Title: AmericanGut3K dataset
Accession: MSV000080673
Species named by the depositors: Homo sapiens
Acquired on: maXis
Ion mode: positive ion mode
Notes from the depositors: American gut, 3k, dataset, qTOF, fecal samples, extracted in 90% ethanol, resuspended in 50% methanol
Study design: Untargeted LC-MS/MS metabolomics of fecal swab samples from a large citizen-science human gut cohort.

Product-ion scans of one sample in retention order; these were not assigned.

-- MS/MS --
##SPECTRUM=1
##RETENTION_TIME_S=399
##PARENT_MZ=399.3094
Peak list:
	80.9446 9%
	117.9561 8%
	159.0318 9%
	219.1180 8%
	347.9911 8%
	366.9933 11%
	383.3363 8%
	397.2419 8%
	397.2783 8%
	399.3089 100%

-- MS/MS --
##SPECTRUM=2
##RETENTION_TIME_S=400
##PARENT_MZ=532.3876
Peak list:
	142.9483 19%
	189.0466 26%
	259.1128 27%
	283.2719 26%
	369.8098 24%
	453.8510 26%
	465.9379 18%
	532.3925 100%

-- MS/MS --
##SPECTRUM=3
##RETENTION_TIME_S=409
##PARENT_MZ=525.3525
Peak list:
	117.0860 9%
	133.0856 16%
	177.1104 7%
	191.0287 8%
	272.0421 8%
	327.1985 20%
	328.2166 9%
	338.8922 8%
	509.4095 31%
	525.3527 100%

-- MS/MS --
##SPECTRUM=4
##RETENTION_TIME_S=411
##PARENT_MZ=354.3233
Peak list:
	75.0250 17%
	83.0822 22%
	89.0586 24%
	93.0307 22%
	99.0607 30%
	135.0833 15%
	168.1187 17%
	243.7837 20%
	331.3040 100%
	354.3181 39%

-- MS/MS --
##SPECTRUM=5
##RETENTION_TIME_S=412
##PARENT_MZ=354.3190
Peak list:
	85.0446 15%
	95.0134 23%
	95.0804 15%
	99.0637 15%
	131.0873 35%
	251.2636 16%
	257.8094 18%
	314.2932 27%
	331.3019 100%
	332.3069 42%

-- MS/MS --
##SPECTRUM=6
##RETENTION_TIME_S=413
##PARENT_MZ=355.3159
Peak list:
	77.0042 29%
	81.0703 25%
	135.0820 34%
	295.2898 20%
	314.2928 56%
	331.2992 100%
	332.3025 32%
	339.2084 22%
	349.3082 24%
	353.2723 26%

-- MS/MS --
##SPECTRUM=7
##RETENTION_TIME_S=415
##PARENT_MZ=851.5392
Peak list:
	87.0428 9%
	115.0697 6%
	155.0865 6%
	178.1315 8%
	589.3696 7%
	749.4609 7%
	766.9853 6%
	805.5425 10%
	847.5735 10%
	851.5338 100%

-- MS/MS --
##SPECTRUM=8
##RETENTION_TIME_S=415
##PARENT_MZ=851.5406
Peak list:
	87.0442 19%
	157.1211 6%
	261.1830 5%
	415.2374 5%
	805.5253 13%
	836.8882 4%
	847.5778 6%
	848.5896 7%
	849.0405 9%
	851.5377 100%

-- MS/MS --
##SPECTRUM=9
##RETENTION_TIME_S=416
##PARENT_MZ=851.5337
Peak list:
	83.0473 7%
	87.0419 5%
	145.0848 6%
	299.2560 7%
	473.2628 6%
	647.3854 7%
	747.4780 7%
	847.5895 17%
	848.5756 7%
	851.5397 100%

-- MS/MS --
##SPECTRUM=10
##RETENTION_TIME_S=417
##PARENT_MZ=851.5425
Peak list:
	129.0712 8%
	133.0862 6%
	177.0770 6%
	566.2925 6%
	747.4856 5%
	805.5412 16%
	806.5310 8%
	845.0548 6%
	848.5582 8%
	851.5400 100%

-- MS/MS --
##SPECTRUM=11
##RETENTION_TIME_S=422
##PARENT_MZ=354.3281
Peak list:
	77.0062 10%
	131.0911 10%
	136.0378 7%
	147.0816 17%
	179.8815 10%
	254.2837 7%
	313.2869 8%
	331.3037 100%
	332.3023 24%
	349.3099 11%

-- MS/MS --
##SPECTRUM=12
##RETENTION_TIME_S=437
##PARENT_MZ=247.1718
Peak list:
	83.0618 9%
	124.0853 100%
	125.0889 7%
	148.0863 9%
	189.1115 6%

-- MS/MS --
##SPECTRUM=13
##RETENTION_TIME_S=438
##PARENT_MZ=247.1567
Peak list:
	124.0850 100%
	148.0856 5%
	149.0893 10%
	164.9804 5%
	194.1261 5%
	201.0512 5%
	206.1384 9%
	221.1505 8%

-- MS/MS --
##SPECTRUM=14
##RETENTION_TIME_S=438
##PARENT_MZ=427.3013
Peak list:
	284.7975 4%
	313.1642 4%
	391.0023 5%
	427.2994 100%

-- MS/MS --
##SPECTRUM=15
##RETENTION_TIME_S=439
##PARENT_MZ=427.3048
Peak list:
	167.0304 5%
	248.8469 5%
	337.3002 3%
	384.7176 4%
	385.7613 5%
	386.1812 3%
	407.3394 3%
	425.2888 7%
	425.4946 6%
	427.3052 100%

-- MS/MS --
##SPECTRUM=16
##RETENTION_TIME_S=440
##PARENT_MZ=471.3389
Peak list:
	162.9052 58%
	178.0453 64%
	212.1674 58%
	238.9185 100%
	280.0142 73%
	314.9555 79%
	343.8013 76%
	355.2458 55%
	384.7527 67%
	469.3777 67%

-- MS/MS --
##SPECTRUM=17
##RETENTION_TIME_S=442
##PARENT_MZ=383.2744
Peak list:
	110.0686 11%
	167.0607 8%
	171.1344 9%
	181.0926 8%
	203.1359 6%
	286.8298 8%
	346.7827 10%
	367.3404 7%
	381.2887 10%
	383.2793 100%

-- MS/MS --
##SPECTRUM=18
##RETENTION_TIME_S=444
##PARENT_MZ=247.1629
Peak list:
	83.0599 8%
	107.0606 9%
	124.0847 100%
	125.0858 8%
	133.0896 8%
	165.1115 13%
	201.8990 8%
	206.1371 5%
	221.1463 9%
	247.1609 19%

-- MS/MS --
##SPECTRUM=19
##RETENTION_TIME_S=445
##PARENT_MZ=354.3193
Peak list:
	77.0038 15%
	99.0603 14%
	103.0579 12%
	117.0719 15%
	125.1292 11%
	313.2884 44%
	331.3037 100%
	332.3052 34%
	349.3124 13%
	354.3160 86%

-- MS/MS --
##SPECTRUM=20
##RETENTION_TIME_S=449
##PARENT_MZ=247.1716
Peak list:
	124.0847 100%
	165.1128 18%
	166.1114 5%
	174.0003 6%
	178.9944 5%
	189.1077 6%
	247.1679 12%

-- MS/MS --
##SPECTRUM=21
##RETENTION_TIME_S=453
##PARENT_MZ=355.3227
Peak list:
	77.0037 32%
	113.0772 12%
	131.0871 14%
	148.0796 12%
	173.0753 10%
	225.9036 13%
	313.2917 19%
	331.3045 100%
	349.3113 10%
	350.3222 14%

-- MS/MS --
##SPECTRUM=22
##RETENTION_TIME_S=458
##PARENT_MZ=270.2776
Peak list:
	270.2339 3%
	270.2787 100%
	270.3158 31%

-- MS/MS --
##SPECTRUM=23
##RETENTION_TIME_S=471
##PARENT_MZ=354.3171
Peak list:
	99.0612 14%
	117.0707 20%
	135.0835 15%
	310.2905 11%
	313.2856 22%
	314.2994 14%
	331.3034 100%
	332.3061 26%
	349.3077 14%
	354.3180 69%

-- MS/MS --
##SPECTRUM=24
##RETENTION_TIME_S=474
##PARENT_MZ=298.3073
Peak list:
	83.0848 9%
	222.1443 9%
	225.8867 5%
	256.8891 7%
	257.2543 12%
	275.2623 5%
	282.2785 11%
	298.3084 100%

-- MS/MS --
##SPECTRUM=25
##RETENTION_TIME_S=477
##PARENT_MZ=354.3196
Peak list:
	77.0041 19%
	85.0462 12%
	93.0271 11%
	99.0611 16%
	113.0763 16%
	295.2805 10%
	313.2917 25%
	331.3022 67%
	332.3060 26%
	354.3194 100%

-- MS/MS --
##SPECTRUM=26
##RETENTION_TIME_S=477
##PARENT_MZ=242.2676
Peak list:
	85.0983 100%
	86.1019 17%
	124.1160 15%
	149.0928 17%
	183.1096 25%

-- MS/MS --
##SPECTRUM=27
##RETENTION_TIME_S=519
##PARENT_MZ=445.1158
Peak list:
	107.9686 33%
	124.0857 33%
	167.0529 44%
	181.0918 34%
	185.1616 33%
	207.1743 37%
	227.0695 34%
	343.0067 41%
	399.2279 100%
	443.2828 43%

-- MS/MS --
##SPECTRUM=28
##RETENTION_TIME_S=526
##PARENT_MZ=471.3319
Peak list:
	233.1843 63%
	263.0880 78%
	268.2670 96%
	285.7796 82%
	315.0338 100%
	371.1684 63%
	427.2781 78%
	468.2964 74%
	468.8063 89%

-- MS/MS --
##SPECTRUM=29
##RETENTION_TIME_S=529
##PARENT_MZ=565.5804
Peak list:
	175.1348 17%
	256.2649 13%
	282.2816 75%
	283.2798 26%
	310.3085 100%
	311.3156 34%
	327.3353 13%
	349.2654 14%
	429.2679 13%
	562.3144 16%

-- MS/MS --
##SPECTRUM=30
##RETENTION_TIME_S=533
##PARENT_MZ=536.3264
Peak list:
	215.1851 18%
	281.2982 19%
	282.2773 100%
	283.2761 19%
	299.2974 19%
	309.1073 26%
	365.1671 28%
	421.2260 31%
	477.3047 28%
	495.2900 14%

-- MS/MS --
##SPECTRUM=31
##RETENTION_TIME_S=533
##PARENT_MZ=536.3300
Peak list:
	253.0400 24%
	282.2772 100%
	299.3015 29%
	307.1086 11%
	327.1082 10%
	365.1679 16%
	421.2291 15%
	477.2916 16%
	478.2776 11%
	478.3222 13%

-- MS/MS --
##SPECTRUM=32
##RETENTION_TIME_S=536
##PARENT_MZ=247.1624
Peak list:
	124.0842 100%
	125.0831 6%
	161.1039 6%
	189.1135 6%
	204.0997 10%
	247.1651 7%

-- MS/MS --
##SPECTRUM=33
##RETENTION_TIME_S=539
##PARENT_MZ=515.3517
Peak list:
	115.1094 8%
	156.0696 7%
	349.3810 10%
	408.7597 8%
	461.2290 12%
	469.3124 7%
	496.3923 7%
	512.5034 22%
	513.5154 7%
	515.3580 100%

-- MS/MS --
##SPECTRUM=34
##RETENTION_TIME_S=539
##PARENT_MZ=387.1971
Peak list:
	175.1400 10%
	207.0267 10%
	225.0375 14%
	297.0943 9%
	339.3424 19%
	341.1944 13%
	349.0113 8%
	369.0604 8%
	385.2541 62%
	387.1981 100%

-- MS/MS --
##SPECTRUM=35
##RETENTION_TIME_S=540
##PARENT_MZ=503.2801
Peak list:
	227.0786 55%
	263.2361 43%
	323.2224 43%
	335.2942 57%
	384.7357 100%
	457.2695 49%
	458.2810 96%
	477.8219 53%
	496.3848 45%
	501.3231 98%

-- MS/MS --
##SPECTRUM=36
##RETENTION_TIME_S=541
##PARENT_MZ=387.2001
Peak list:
	128.1022 6%
	162.9112 8%
	223.0616 7%
	339.3413 9%
	343.1713 6%
	371.2383 6%
	385.2542 22%
	385.3061 8%
	385.3425 7%
	387.1980 100%

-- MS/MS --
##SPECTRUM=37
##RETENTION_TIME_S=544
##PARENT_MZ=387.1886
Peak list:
	150.1307 42%
	184.8912 74%
	207.0359 100%
	225.0437 35%
	315.0238 28%
	325.2002 32%
	341.1877 51%
	368.2528 39%
	385.2647 72%
	385.2971 74%

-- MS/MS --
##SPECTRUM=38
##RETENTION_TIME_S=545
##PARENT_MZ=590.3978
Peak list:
	117.0875 5%
	175.1335 7%
	310.3088 13%
	531.2592 6%
	587.4058 4%
	587.4911 4%
	587.5472 100%
	588.3828 7%
	588.5563 40%
	590.3997 11%

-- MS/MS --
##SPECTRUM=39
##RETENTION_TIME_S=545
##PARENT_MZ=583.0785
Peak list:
	99.0796 84%
	117.0918 100%
	244.1741 49%
	282.2726 97%
	324.2930 41%
	467.8213 53%
	475.1889 75%
	505.3603 49%
	572.9073 41%
	581.5347 45%

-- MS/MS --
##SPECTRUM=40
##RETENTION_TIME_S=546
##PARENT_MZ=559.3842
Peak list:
	190.8983 37%
	199.1344 11%
	261.1439 10%
	291.0403 10%
	297.2881 11%
	303.2809 12%
	427.2933 18%
	556.3569 19%
	557.3556 11%
	559.3783 100%

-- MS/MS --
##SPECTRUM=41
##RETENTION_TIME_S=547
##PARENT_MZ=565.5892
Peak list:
	281.2939 18%
	282.2786 100%
	283.2826 15%
	299.3050 23%
	300.3097 4%
	309.3263 17%
	310.3096 92%
	311.3127 20%
	327.3358 18%
	328.3419 5%

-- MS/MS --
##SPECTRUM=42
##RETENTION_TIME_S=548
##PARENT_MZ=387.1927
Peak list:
	109.0968 20%
	184.8884 21%
	215.0713 18%
	217.0948 20%
	300.1240 23%
	327.2085 18%
	339.3401 23%
	341.2001 47%
	385.2568 100%
	385.3443 29%

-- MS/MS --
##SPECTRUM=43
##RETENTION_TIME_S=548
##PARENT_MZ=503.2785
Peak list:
	187.1458 10%
	266.9555 7%
	278.0838 8%
	361.0127 7%
	400.9938 10%
	439.1902 7%
	453.7528 10%
	475.2875 8%
	501.3359 26%
	503.2809 100%

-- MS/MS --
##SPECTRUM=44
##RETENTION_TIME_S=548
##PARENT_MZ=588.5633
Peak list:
	87.0464 92%
	186.1278 76%
	204.1508 79%
	211.7883 100%
	325.2212 95%
	561.5706 82%
	566.8695 74%
	585.7332 74%
	586.6245 87%
	586.9711 97%

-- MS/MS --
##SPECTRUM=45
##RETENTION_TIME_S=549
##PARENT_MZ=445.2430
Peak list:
	101.0164 10%
	215.1064 8%
	277.0238 9%
	299.1476 9%
	399.1724 11%
	412.0269 9%
	443.2522 12%
	443.3052 27%
	443.3338 35%
	445.2415 100%

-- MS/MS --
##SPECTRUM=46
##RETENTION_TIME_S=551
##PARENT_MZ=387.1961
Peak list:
	128.1066 6%
	219.0270 8%
	224.0568 5%
	283.1538 5%
	288.0172 9%
	339.3333 11%
	341.1934 15%
	341.3341 5%
	385.2562 35%
	387.1981 100%

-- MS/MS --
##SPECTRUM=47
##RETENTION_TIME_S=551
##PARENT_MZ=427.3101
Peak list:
	117.0898 67%
	129.0522 100%
	162.9086 100%
	167.0933 63%
	215.1680 85%
	242.2908 63%
	262.1521 53%
	285.0761 60%
	425.1561 70%
	425.2217 75%

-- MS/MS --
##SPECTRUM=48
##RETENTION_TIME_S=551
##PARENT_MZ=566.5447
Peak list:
	117.0899 4%
	281.2931 18%
	282.2783 100%
	283.2804 17%
	299.3049 16%
	300.3040 5%
	309.3274 14%
	310.3091 94%
	311.3121 24%
	327.3336 17%

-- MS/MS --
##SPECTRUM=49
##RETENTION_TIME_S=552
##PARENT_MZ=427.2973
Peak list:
	139.1133 8%
	167.0655 6%
	203.1276 7%
	217.0851 9%
	273.2720 10%
	274.2453 18%
	329.1421 9%
	357.1844 9%
	422.8857 9%
	427.2987 100%

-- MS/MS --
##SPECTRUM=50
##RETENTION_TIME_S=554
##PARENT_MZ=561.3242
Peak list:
	281.2938 5%
	282.2183 5%
	282.2773 100%
	299.3108 12%
	309.3272 15%
	310.3098 84%
	327.3386 13%
	559.3812 28%
	559.5200 7%
	561.3275 40%

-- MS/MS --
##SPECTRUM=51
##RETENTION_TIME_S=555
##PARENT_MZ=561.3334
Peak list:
	281.2892 16%
	282.2785 100%
	299.3034 15%
	309.3251 12%
	310.3081 88%
	311.3135 7%
	327.3344 11%
	559.3795 17%
	559.5020 8%
	559.5343 8%

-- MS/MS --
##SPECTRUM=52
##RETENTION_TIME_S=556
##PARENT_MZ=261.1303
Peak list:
	190.9940 10%
	246.0482 5%
	261.1316 100%

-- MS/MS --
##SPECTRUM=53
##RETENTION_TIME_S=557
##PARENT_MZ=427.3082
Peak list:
	90.9755 12%
	135.0977 7%
	140.0656 8%
	161.1060 8%
	162.8968 12%
	351.1011 8%
	367.2926 11%
	385.2869 7%
	425.2719 7%
	427.3034 100%

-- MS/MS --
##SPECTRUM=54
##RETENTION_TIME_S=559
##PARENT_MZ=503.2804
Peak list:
	195.1164 4%
	330.2291 6%
	357.2646 4%
	367.3205 6%
	424.3125 5%
	457.2856 5%
	477.4236 6%
	495.2709 5%
	501.3398 13%
	503.2812 100%

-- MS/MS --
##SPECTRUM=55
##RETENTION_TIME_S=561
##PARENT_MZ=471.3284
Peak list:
	179.0715 6%
	219.1312 5%
	230.2546 6%
	282.2874 5%
	289.1404 7%
	303.0293 5%
	428.3897 6%
	445.2925 5%
	469.3673 7%
	471.3338 100%

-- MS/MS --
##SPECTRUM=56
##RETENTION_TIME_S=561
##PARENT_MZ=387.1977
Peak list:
	95.0831 5%
	134.0838 3%
	197.1553 3%
	340.3429 4%
	341.1994 6%
	368.3300 3%
	385.2517 13%
	385.3489 5%
	387.2003 100%

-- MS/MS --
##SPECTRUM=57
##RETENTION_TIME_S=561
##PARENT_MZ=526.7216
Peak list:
	89.0597 14%
	90.9757 8%
	178.1176 11%
	190.9003 100%
	191.8940 13%
	208.9111 10%
	359.9586 8%
	483.3218 9%
	523.6077 21%
	524.3248 22%

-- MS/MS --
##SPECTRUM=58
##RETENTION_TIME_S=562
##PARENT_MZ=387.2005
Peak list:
	183.0974 5%
	218.0843 8%
	268.0930 5%
	339.2936 5%
	339.3476 19%
	342.2001 5%
	385.2051 6%
	385.2553 49%
	385.3475 6%
	387.1974 100%

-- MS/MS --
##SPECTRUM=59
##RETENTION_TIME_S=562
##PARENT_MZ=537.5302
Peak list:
	87.0400 19%
	127.1473 11%
	256.2677 11%
	281.2916 39%
	282.2795 100%
	283.2807 27%
	284.2927 11%
	299.0560 11%
	299.3038 10%
	516.8409 11%

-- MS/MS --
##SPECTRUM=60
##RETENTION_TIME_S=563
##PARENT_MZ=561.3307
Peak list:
	281.2892 9%
	282.2796 59%
	309.3229 23%
	310.3094 91%
	327.3350 9%
	416.2533 9%
	515.3215 20%
	559.3777 100%
	559.5151 33%
	561.3259 82%

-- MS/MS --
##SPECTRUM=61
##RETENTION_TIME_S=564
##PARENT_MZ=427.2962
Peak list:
	90.9747 4%
	155.0530 6%
	165.0903 4%
	219.0950 3%
	238.2193 6%
	346.1407 3%
	382.1102 5%
	384.1017 5%
	425.2544 4%
	427.3011 100%

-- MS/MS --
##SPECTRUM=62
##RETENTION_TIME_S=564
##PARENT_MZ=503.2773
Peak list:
	168.0744 5%
	175.9491 5%
	190.0053 6%
	231.2074 6%
	294.9802 6%
	442.0099 6%
	458.2869 8%
	477.4075 6%
	501.3246 18%
	503.2814 100%

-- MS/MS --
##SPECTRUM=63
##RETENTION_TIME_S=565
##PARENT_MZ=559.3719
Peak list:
	87.0431 17%
	117.0908 5%
	221.1102 4%
	291.8216 5%
	332.2092 5%
	457.2945 6%
	515.3284 14%
	556.3531 7%
	557.3702 19%
	559.3766 100%

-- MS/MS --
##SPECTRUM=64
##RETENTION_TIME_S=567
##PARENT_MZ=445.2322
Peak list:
	107.9650 11%
	164.0271 7%
	175.1068 9%
	189.1700 7%
	268.2104 7%
	333.8065 8%
	340.1389 7%
	443.2885 14%
	443.3282 42%
	445.2373 100%

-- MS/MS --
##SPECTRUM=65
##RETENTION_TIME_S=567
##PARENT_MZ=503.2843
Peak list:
	117.0861 7%
	147.1168 6%
	257.2207 6%
	295.1812 7%
	428.0114 7%
	457.2733 15%
	458.2741 8%
	462.9984 7%
	501.3405 7%
	503.2791 100%

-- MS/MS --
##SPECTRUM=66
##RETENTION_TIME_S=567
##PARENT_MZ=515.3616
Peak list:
	190.9031 12%
	199.9922 8%
	256.2607 8%
	277.8797 7%
	290.8288 9%
	472.2174 7%
	498.8730 7%
	512.5051 16%
	513.4976 21%
	515.3542 100%

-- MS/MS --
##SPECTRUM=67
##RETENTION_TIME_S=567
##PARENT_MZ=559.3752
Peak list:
	82.9436 9%
	87.0454 5%
	119.0877 7%
	124.0859 8%
	190.8903 7%
	426.3229 5%
	473.2332 6%
	515.3253 5%
	557.3627 16%
	559.3779 100%

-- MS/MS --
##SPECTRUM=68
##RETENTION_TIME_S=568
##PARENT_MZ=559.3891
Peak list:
	87.0417 100%
	140.9682 36%
	205.1618 66%
	215.1450 57%
	227.1290 40%
	411.2829 56%
	457.2788 60%
	536.5287 44%
	556.3547 74%
	557.3699 60%

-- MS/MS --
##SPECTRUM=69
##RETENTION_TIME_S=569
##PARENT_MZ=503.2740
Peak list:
	161.1317 48%
	162.9025 42%
	165.1613 55%
	190.9010 44%
	197.1184 61%
	336.0828 42%
	427.2280 42%
	457.2753 100%
	501.3072 64%
	501.3374 71%

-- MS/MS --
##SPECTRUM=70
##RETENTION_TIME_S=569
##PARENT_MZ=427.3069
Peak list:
	121.0253 7%
	175.1136 6%
	199.1458 6%
	273.0965 8%
	274.9839 9%
	336.3250 8%
	400.0541 5%
	409.2756 7%
	425.2121 14%
	427.3034 100%

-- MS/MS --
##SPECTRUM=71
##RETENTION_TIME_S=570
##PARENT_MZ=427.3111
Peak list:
	90.9762 71%
	97.1038 79%
	103.0408 100%
	133.0803 60%
	165.0074 50%
	273.1019 74%
	365.1454 43%
	412.3213 52%
	425.1958 79%

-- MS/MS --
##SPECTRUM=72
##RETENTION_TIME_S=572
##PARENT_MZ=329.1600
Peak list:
	107.0891 8%
	162.9103 9%
	168.8620 6%
	282.2826 9%
	283.0869 7%
	311.2801 9%
	327.2111 6%
	327.3793 10%
	329.1558 100%

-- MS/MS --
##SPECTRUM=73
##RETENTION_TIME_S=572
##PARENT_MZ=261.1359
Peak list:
	87.0427 60%
	95.0860 65%
	147.0762 60%
	184.1139 55%
	217.1555 53%
	244.2448 100%

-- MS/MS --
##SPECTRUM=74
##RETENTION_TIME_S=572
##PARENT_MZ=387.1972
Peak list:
	119.0728 5%
	221.0921 5%
	253.7858 5%
	283.1545 6%
	340.3491 4%
	341.1928 17%
	385.1786 5%
	385.2549 59%
	385.2898 14%
	387.1982 100%

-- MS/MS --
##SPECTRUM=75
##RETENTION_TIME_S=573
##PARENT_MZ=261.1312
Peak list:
	173.1393 8%
	261.1298 100%

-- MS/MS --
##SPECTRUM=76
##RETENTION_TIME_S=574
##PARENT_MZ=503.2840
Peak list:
	87.0426 38%
	163.9063 25%
	203.0135 27%
	336.9795 25%
	399.2307 62%
	455.7275 27%
	457.2799 80%
	458.2796 49%
	501.3094 31%
	501.3460 100%

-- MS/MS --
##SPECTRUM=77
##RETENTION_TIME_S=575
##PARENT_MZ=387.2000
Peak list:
	133.0825 8%
	168.0734 5%
	187.1503 5%
	283.1455 20%
	295.1902 6%
	327.1100 5%
	339.3497 5%
	341.1919 10%
	385.2514 37%
	387.1985 100%

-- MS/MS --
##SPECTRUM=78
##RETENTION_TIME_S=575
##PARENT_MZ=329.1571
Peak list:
	141.0882 4%
	158.0536 5%
	193.0389 7%
	272.1112 7%
	283.1546 11%
	290.8300 6%
	327.1872 11%
	329.1559 100%

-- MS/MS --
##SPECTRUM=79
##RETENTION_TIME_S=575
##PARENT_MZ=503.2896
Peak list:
	117.0899 7%
	143.0479 6%
	337.0446 8%
	350.4202 9%
	357.6812 8%
	457.2723 27%
	458.2746 9%
	459.2837 5%
	501.3415 14%
	503.2832 100%

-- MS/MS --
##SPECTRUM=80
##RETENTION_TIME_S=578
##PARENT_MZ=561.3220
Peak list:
	162.9968 7%
	282.2765 21%
	299.3054 7%
	310.3130 23%
	457.2831 7%
	515.3204 10%
	559.3798 96%
	559.4418 12%
	559.5170 49%
	561.3234 100%

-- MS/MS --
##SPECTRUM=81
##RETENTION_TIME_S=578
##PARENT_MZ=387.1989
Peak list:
	193.1170 4%
	323.2595 4%
	341.1873 10%
	341.2163 6%
	369.0415 4%
	371.1962 4%
	385.2207 10%
	385.2591 32%
	385.4092 4%
	387.1984 100%

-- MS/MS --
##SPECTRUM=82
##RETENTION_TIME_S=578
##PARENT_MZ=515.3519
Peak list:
	164.9348 4%
	181.9579 4%
	285.0196 4%
	288.1184 4%
	312.2978 4%
	469.3139 7%
	488.7980 4%
	512.5011 4%
	513.5341 6%
	515.3519 100%

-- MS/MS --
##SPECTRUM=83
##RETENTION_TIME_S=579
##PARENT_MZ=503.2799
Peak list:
	201.0448 5%
	263.0870 5%
	321.2736 5%
	382.2970 6%
	399.2106 6%
	401.2355 6%
	457.2763 19%
	500.3146 7%
	501.5183 5%
	503.2824 100%

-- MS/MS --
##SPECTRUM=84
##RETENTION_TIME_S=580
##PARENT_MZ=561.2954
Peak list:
	190.8861 13%
	282.2769 41%
	299.3059 10%
	310.3127 16%
	327.3322 15%
	407.2419 7%
	515.3138 12%
	559.3041 8%
	559.3782 100%
	559.5139 32%

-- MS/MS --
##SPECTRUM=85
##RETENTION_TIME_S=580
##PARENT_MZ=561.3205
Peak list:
	158.9646 7%
	255.1517 7%
	282.2763 25%
	283.2982 8%
	310.3074 22%
	391.2150 7%
	457.9077 8%
	559.3838 100%
	559.5145 33%
	561.3268 87%

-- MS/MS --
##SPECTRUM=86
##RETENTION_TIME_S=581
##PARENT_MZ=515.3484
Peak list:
	190.9008 4%
	283.2589 5%
	289.9853 5%
	343.2875 5%
	360.0394 4%
	375.0281 6%
	446.9608 4%
	512.3015 4%
	513.3760 7%
	515.3539 100%

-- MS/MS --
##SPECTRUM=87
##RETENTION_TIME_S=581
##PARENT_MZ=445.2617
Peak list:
	81.0665 33%
	107.9661 24%
	164.0434 32%
	302.7523 31%
	398.2717 31%
	399.2341 39%
	400.2254 25%
	423.9692 51%
	443.2935 100%
	443.3311 52%

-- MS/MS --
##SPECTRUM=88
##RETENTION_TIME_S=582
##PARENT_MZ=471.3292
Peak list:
	107.0840 5%
	122.0325 4%
	137.0081 5%
	175.0313 5%
	190.8980 5%
	293.0926 5%
	304.0892 7%
	426.9725 6%
	468.3465 4%
	471.3304 100%

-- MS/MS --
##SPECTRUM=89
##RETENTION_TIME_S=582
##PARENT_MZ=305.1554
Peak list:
	87.0455 8%
	146.9996 4%
	187.1335 5%
	260.1830 5%
	263.1173 6%
	278.1557 6%
	303.1078 6%
	303.1384 12%
	305.1567 100%

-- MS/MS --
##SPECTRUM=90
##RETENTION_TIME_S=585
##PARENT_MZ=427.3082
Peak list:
	90.9759 12%
	115.0930 7%
	146.0793 6%
	184.8893 5%
	234.9423 6%
	285.8049 5%
	327.1813 8%
	380.2974 6%
	425.2996 10%
	427.3018 100%

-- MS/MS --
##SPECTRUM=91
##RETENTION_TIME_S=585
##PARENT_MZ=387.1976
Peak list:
	80.9459 6%
	123.1137 5%
	226.9523 4%
	339.3410 5%
	340.3471 8%
	341.1885 14%
	385.1999 5%
	385.2557 39%
	385.2902 15%
	387.1986 100%

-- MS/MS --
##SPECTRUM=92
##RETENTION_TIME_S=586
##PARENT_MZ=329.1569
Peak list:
	88.0768 11%
	178.0420 5%
	265.1725 5%
	286.9882 5%
	287.1574 6%
	289.1092 7%
	312.3212 7%
	326.9967 5%
	327.2440 7%
	329.1559 100%

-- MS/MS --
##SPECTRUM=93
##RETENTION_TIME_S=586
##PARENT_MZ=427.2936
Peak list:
	90.9742 100%
	95.0128 84%
	117.0951 86%
	129.1019 72%
	190.9036 58%
	208.9822 78%
	367.1489 62%
	380.2917 70%
	414.3983 56%
	424.6948 56%

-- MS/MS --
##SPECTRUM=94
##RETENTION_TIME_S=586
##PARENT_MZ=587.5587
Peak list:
	80.9437 10%
	145.1020 6%
	177.1311 6%
	286.1102 6%
	310.3005 5%
	421.9846 6%
	556.2005 6%
	584.5202 7%
	585.6119 6%
	587.5513 100%

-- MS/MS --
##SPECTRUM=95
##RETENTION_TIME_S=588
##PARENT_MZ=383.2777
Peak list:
	87.0418 11%
	92.0537 14%
	121.0995 12%
	176.0670 8%
	196.1284 8%
	338.0251 12%
	338.3504 30%
	353.1071 7%
	381.2190 16%
	383.2733 100%

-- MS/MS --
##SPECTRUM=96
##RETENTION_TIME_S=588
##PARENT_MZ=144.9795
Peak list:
	121.9649 100%
	123.9629 4%
	131.9612 12%
	144.9803 19%

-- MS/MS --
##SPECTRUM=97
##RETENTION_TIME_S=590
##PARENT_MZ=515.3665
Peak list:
	87.0536 42%
	121.0121 38%
	161.0215 38%
	226.9677 55%
	239.8614 38%
	471.2945 70%
	486.3557 41%
	512.4918 39%
	513.3400 61%
	513.5112 100%

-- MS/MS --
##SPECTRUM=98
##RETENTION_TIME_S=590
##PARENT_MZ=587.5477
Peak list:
	90.9748 14%
	115.1017 9%
	121.0621 10%
	188.9045 9%
	271.1550 10%
	370.8026 13%
	371.1542 10%
	441.0853 10%
	584.0452 15%
	587.5440 100%

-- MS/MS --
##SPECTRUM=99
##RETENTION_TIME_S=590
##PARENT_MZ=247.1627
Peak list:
	80.9454 3%
	124.0858 100%
	125.0865 8%
	148.0905 4%
	189.1122 4%
	206.1400 12%
	247.1655 22%

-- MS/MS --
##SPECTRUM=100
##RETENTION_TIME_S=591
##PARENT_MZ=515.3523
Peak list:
	80.9463 9%
	107.9561 6%
	231.0645 11%
	256.2643 15%
	261.1413 8%
	458.2013 6%
	467.3622 7%
	512.4919 7%
	513.5030 12%
	515.3513 100%
